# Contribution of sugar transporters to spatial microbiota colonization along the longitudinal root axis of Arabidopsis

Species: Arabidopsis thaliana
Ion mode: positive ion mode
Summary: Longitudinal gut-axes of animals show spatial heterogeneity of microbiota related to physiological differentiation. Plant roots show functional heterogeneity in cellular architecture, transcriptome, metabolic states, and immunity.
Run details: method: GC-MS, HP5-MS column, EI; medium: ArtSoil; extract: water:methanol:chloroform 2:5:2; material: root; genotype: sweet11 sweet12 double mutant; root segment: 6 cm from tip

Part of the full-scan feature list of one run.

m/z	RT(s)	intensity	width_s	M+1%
73.1	322	2.8e5	5	10
200.1	322	2.1e5	2	13
108.0	322	2.9e4	2	12
89.0	322	2.8e4	2	-
80.0	322	1.8e4	2	-
119.1	322	8.8e3	2	-
123.0	322	7.4e3	2	-
199.0	323	2.3e4	2	-
88.1	323	2.0e4	3	-
81.0	323	1.1e4	2	-
157.0	323	9.7e3	1	10
191.1	324	4.7e4	2	20
66.0	324	2.0e4	2	-
133.0	324	1.8e4	2	-
221.1	324	1.3e5	1	24
281.0	324	6.3e4	1	29
207.0	324	1.5e4	2	20
205.0	324	1.2e4	1	25
265.1	324	1.0e4	1	22
263.1	324	3.1e4	1	27
175.0	324	9.0e3	2	-
262.1	324	8.0e3	1	-
81.0	332	2.3e4	1	-
155.0	332	2.9e4	1	14
117.0	333	8.2e3	2	-
89.0	333	1.4e4	2	-
84.1	333	7.8e3	2	-
128.1	335	7.6e3	2	-
113.0	335	3.7e4	1	11
281.0	338	2.3e4	1	31
89.0	340	1.3e4	2	-
84.1	340	8.1e3	2	-
89.0	350	1.9e4	1	14
133.1	350	1.3e4	2	-
147.1	350	4.1e5	2	17
132.1	350	2.9e4	1	-
163.1	350	2.2e4	1	18
103.0	350	1.6e4	2	-
102.1	351	1.8e4	3	-
131.1	352	5.6e4	1	-
152.0	356	1.5e5	2	13
166.0	356	2.4e4	2	-
167.1	356	1.9e4	2	21
122.0	356	7.7e3	2	14
181.0	356	1.1e4	2	10
207.0	357	1.7e5	1	22
295.1	358	5.3e4	1	30
191.0	358	9.3e3	1	-
151.0	367	7.5e3	1	19
174.1	368	7.6e3	2	-
207.0	369	2.8e5	1	21
295.1	369	8.3e4	1	31
279.1	369	9.4e3	1	-
73.1	369	1.7e5	4	10
199.0	370	5.5e4	1	14
117.1	371	1.3e5	2	13
191.1	371	4.0e4	2	-
190.1	371	3.8e4	2	-
66.0	371	1.7e4	2	-
133.0	371	1.5e4	2	-
88.0	371	1.0e4	2	-
192.1	371	9.8e3	2	-
219.1	372	1.4e4	2	21
228.0	372	7.2e3	1	15
117.0	377	9.1e3	2	-
173.1	377	2.1e4	2	-
205.1	381	8.0e3	2	21
133.0	381	7.2e3	2	-
177.0	381	1.0e4	2	19
207.0	382	9.8e3	2	26
201.1	386	8.7e3	2	20
72.1	389	3.0e4	2	-
154.0	393	9.3e3	2	-
201.1	396	3.0e4	3	17
83.1	396	1.1e4	2	12
103.0	400	1.3e4	2	-
187.1	400	1.2e4	2	20
116.1	400	4.2e4	3	17
155.0	411	8.3e3	2	14
225.0	411	7.3e3	1	23
96.1	411	8.5e3	2	-
102.1	411	8.5e3	3	-
240.0	411	7.5e3	2	19
169.1	411	2.6e4	2	12
97.1	411	2.4e4	2	15
154.1	411	2.4e4	2	-
83.1	411	2.1e4	2	-
87.1	411	1.2e4	2	-
139.1	411	1.0e4	2	19
82.1	411	9.8e3	2	-
281.0	414	3.0e4	2	31
325.1	414	9.3e3	2	35
228.0	416	8.4e3	2	20
169.1	416	2.6e4	2	13
154.1	416	2.5e4	2	11
97.1	416	2.4e4	2	13
83.1	416	2.3e4	2	-
87.1	416	1.2e4	2	-
126.1	416	1.1e4	3	-
139.1	416	9.9e3	2	-
96.1	416	9.2e3	2	-
82.1	416	9.2e3	2	-
251.0	418	1.0e4	2	22
142.1	419	1.5e4	2	-
84.1	419	5.5e4	2	8
265.1	419	4.5e4	2	17
226.1	419	3.3e4	2	14
183.1	419	2.7e4	2	-
211.1	419	1.5e4	2	-
152.0	424	5.5e4	1	15
167.0	424	2.0e4	1	14
73.1	427	1.3e6	2	10
86.0	427	1.8e5	2	13
72.1	427	1.5e5	2	-
100.0	427	1.5e5	2	12
89.0	427	1.3e5	2	10
190.1	427	9.7e4	1	19
117.0	427	4.8e4	2	-
119.0	427	4.3e4	2	-
163.0	427	4.0e4	1	-
70.0	427	3.3e4	2	-
66.0	427	2.3e4	2	-
118.0	427	2.0e4	2	-
116.0	427	1.6e4	2	-
61.0	427	1.3e4	2	8
71.1	427	1.1e4	2	-
164.0	427	8.9e3	1	-
120.0	427	7.4e3	2	-
147.1	428	2.3e6	2	17
133.0	428	7.6e5	2	18
220.1	428	6.0e5	1	18
235.1	428	5.8e5	1	19
146.1	428	3.3e5	1	-
160.0	428	1.9e5	1	16
131.0	428	1.4e5	2	-
103.0	428	1.1e5	2	13
205.1	428	1.0e5	1	17
174.0	428	7.0e4	1	22
132.0	428	5.0e4	2	-
115.0	428	2.4e4	2	-
144.0	428	1.3e4	1	-
188.0	428	9.7e3	2	-
158.0	428	9.5e3	1	-
355.1	429	2.9e4	2	38
267.0	429	2.6e4	2	28
155.0	429	5.1e4	1	15
111.1	429	1.0e4	2	-
81.0	429	9.4e3	2	-
142.1	430	8.4e3	2	-
71.1	432	1.3e4	2	-
86.1	436	2.7e4	2	11
187.1	443	1.2e4	2	16
117.0	443	7.8e3	2	-
180.1	448	1.5e4	2	16
70.0	451	1.1e4	2	-
281.0	451	1.1e5	2	27
369.1	451	4.0e4	2	38
207.0	451	1.2e4	2	22
265.0	451	1.1e4	2	-
248.9	451	7.4e3	2	25
86.1	451	1.7e4	2	-
241.0	454	5.2e4	1	19
163.0	454	8.5e3	1	19
73.1	460	2.9e5	2	10
103.0	460	1.3e4	2	-
86.0	460	9.3e3	2	-
132.1	460	4.5e5	2	13
89.0	460	5.9e4	2	11
102.0	460	1.2e4	2	-
126.0	460	1.1e4	2	-
146.1	460	1.0e4	2	-
191.1	460	9.0e3	2	22
119.1	460	9.0e3	2	-
211.0	461	1.2e4	1	16
228.0	470	9.0e3	1	15
228.1	475	2.1e5	1	12
73.1	475	1.5e5	2	10
184.0	475	9.5e4	2	11
134.0	475	7.1e4	2	11
110.0	475	5.6e4	1	4
285.1	475	8.7e3	2	18
117.0	476	1.1e4	3	-
215.1	476	7.2e3	2	23
281.0	478	2.5e4	2	31
369.1	478	8.5e3	2	-
156.0	479	9.2e3	2	15
144.1	479	8.8e4	2	14
218.1	479	2.0e4	2	25
169.0	482	1.2e4	2	-
169.0	485	1.4e4	2	17
74.1	489	8.8e3	2	-
146.1	489	8.2e3	2	-
281.0	490	8.4e4	2	27
189.1	490	4.9e4	2	19
369.1	490	2.9e4	1	38
207.0	490	1.0e4	2	23
265.0	490	9.0e3	2	29
171.1	490	5.7e4	2	19
99.0	490	1.2e4	2	-
174.1	491	8.7e3	2	-
